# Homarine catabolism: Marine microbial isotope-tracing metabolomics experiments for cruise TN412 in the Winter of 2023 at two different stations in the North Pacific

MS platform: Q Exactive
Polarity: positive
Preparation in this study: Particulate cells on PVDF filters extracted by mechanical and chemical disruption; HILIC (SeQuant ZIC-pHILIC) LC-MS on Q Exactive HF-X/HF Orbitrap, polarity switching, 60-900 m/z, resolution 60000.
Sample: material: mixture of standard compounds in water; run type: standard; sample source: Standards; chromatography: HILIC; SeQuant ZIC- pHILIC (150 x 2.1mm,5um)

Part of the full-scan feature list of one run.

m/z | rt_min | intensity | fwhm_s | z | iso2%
172.958 | 24.61 | 2.7e4 | 46 | - | -
129.066 | 24.61 | 2.4e4 | 22 | - | -
137.096 | 24.61 | 2.3e4 | 15 | - | -
218.003 | 24.61 | 2.3e4 | 12 | - | -
119.082 | 24.63 | 1.4e5 | 11 | - | -
140.082 | 24.63 | 8.5e4 | 15 | - | -
76.040 | 24.63 | 7.9e4 | 16 | - | -
126.103 | 24.63 | 7.7e4 | 13 | - | -
86.084 | 24.63 | 5.0e4 | 11 | - | -
127.076 | 24.63 | 4.8e4 | 11 | - | -
112.087 | 24.63 | 3.4e4 | 14 | - | -
289.958 | 24.63 | 2.7e4 | 17 | - | -
142.098 | 24.63 | 2.6e4 | 8 | - | -
123.081 | 24.63 | 2.4e4 | 58 | - | -
80.980 | 24.64 | 1.1e5 | 68 | - | -
98.991 | 24.64 | 8.1e4 | 26 | - | -
286.925 | 24.64 | 4.4e4 | 15 | - | -
416.870 | 24.64 | 3.1e4 | 23 | - | -
123.010 | 24.64 | 2.2e4 | 19 | - | -
302.925 | 24.66 | 1.0e5 | 65 | - | -
196.974 | 24.66 | 8.2e4 | 61 | - | -
202.922 | 24.66 | 4.6e4 | 21 | - | -
180.960 | 24.66 | 4.2e4 | 56 | - | -
144.928 | 24.66 | 3.9e4 | 35 | - | -
303.959 | 24.66 | 3.8e4 | 64 | - | -
376.878 | 24.66 | 3.2e4 | 13 | - | -
142.035 | 24.66 | 3.0e4 | 44 | - | -
86.097 | 24.66 | 2.9e4 | 19 | - | -
92.036 | 24.66 | 2.3e4 | 19 | - | -
122.970 | 24.68 | 6.3e4 | 42 | - | -
75.100 | 24.68 | 5.1e4 | 21 | - | -
303.926 | 24.68 | 4.7e4 | 21 | - | -
64.016 | 24.68 | 4.6e4 | 21 | - | -
252.916 | 24.68 | 3.7e4 | 21 | - | -
214.255 | 24.68 | 2.9e4 | 7 | - | -
259.148 | 24.69 | 8.6e4 | 128 | - | -
95.019 | 24.69 | 8.4e4 | 35 | - | -
168.946 | 24.69 | 5.0e4 | 12 | - | -
142.004 | 24.69 | 4.8e4 | 7 | - | -
318.902 | 24.69 | 3.1e4 | 31 | - | -
62.025 | 24.69 | 3.1e4 | 12 | - | -
237.076 | 24.69 | 3.0e4 | 22 | - | -
238.942 | 24.69 | 2.2e4 | 24 | - | -
120.033 | 24.71 | 9.2e4 | 108 | - | -
188.942 | 24.71 | 7.0e4 | 21 | - | -
288.924 | 24.71 | 5.1e4 | 19 | - | -
228.934 | 24.71 | 2.4e4 | 12 | - | -
217.006 | 24.71 | 2.2e4 | 7 | - | -
174.113 | 24.71 | 2.2e4 | 6 | - | -
284.927 | 24.72 | 1.4e5 | 60 | - | -
96.958 | 24.72 | 1.1e5 | 65 | - | -
292.908 | 24.72 | 9.2e4 | 20 | - | -
350.899 | 24.72 | 4.7e4 | 24 | - | -
234.918 | 24.72 | 3.9e4 | 23 | - | -
180.998 | 24.72 | 2.4e4 | 11 | - | -
240.998 | 24.72 | 2.3e4 | 16 | - | -
97.008 | 24.74 | 5.0e4 | 47 | - | -
80.035 | 24.74 | 3.7e4 | 38 | - | -
358.880 | 24.74 | 2.9e4 | 17 | - | -
326.884 | 24.74 | 2.6e4 | 14 | - | -
142.004 | 24.75 | 5.9e4 | 6 | - | -
108.081 | 24.75 | 2.3e4 | 7 | - | -
156.981 | 24.75 | 2.2e4 | 16 | - | -
180.964 | 24.75 | 2.2e4 | 8 | - | -
88.024 | 24.77 | 2.2e4 | 9 | - | -
83.536 | 24.78 | 1.5e5 | 97 | - | -
220.920 | 24.78 | 7.2e4 | 66 | - | -
162.929 | 24.78 | 6.4e4 | 33 | - | -
260.912 | 24.78 | 6.3e4 | 33 | - | -
246.932 | 24.78 | 6.2e4 | 33 | - | -
187.945 | 24.78 | 5.5e4 | 34 | - | -
304.923 | 24.78 | 5.4e4 | 25 | - | -
285.928 | 24.78 | 4.8e4 | 13 | - | -
136.950 | 24.78 | 2.5e4 | 63 | - | -
123.067 | 24.80 | 3.7e4 | 13 | - | -
64.017 | 24.80 | 3.7e4 | 12 | - | -
71.030 | 24.82 | 1.1e5 | 67 | - | -
224.950 | 24.82 | 4.0e4 | 63 | - | -
79.019 | 24.82 | 3.8e4 | 40 | - | -
319.114 | 24.82 | 2.8e4 | 8 | - | -
83.038 | 24.83 | 1.2e5 | 12 | - | -
102.029 | 24.85 | 3.1e4 | 11 | - | -
241.019 | 24.85 | 3.1e4 | 9 | - | -
202.005 | 24.85 | 2.6e4 | 16 | - | -
122.072 | 24.86 | 5.0e4 | 35 | - | -
159.062 | 24.86 | 4.0e4 | 22 | - | -
184.057 | 24.86 | 2.2e4 | 8 | - | -
204.942 | 24.88 | 5.5e4 | 38 | - | -
221.024 | 24.88 | 2.9e4 | 10 | - | -
180.998 | 24.88 | 2.4e4 | 6 | - | -
217.097 | 24.88 | 2.3e4 | 6 | - | -
157.979 | 24.88 | 2.2e4 | 6 | - | -
178.963 | 24.89 | 1.5e5 | 65 | - | -
329.905 | 24.89 | 3.4e4 | 5 | - | -
190.957 | 24.89 | 3.1e4 | 16 | - | -
102.034 | 24.89 | 2.4e4 | 23 | - | -
71.030 | 24.91 | 7.3e4 | 6 | - | -
216.969 | 24.91 | 4.2e4 | 17 | - | -
240.022 | 24.91 | 2.7e4 | 10 | - | -
144.052 | 24.91 | 2.6e4 | 7 | - | -
214.971 | 24.92 | 1.0e5 | 82 | - | -
94.547 | 24.92 | 6.5e4 | 6 | - | -
225.984 | 24.92 | 3.3e4 | 81 | - | -
153.010 | 24.92 | 3.1e4 | 12 | - | -
116.989 | 24.94 | 1.4e5 | 5 | - | -
218.003 | 24.94 | 3.1e4 | 10 | - | -
307.956 | 24.94 | 2.9e4 | 14 | - | -
198.971 | 24.94 | 2.7e4 | 49 | - | -
102.128 | 24.94 | 2.4e4 | 30 | - | -
199.996 | 24.94 | 2.3e4 | 26 | - | -
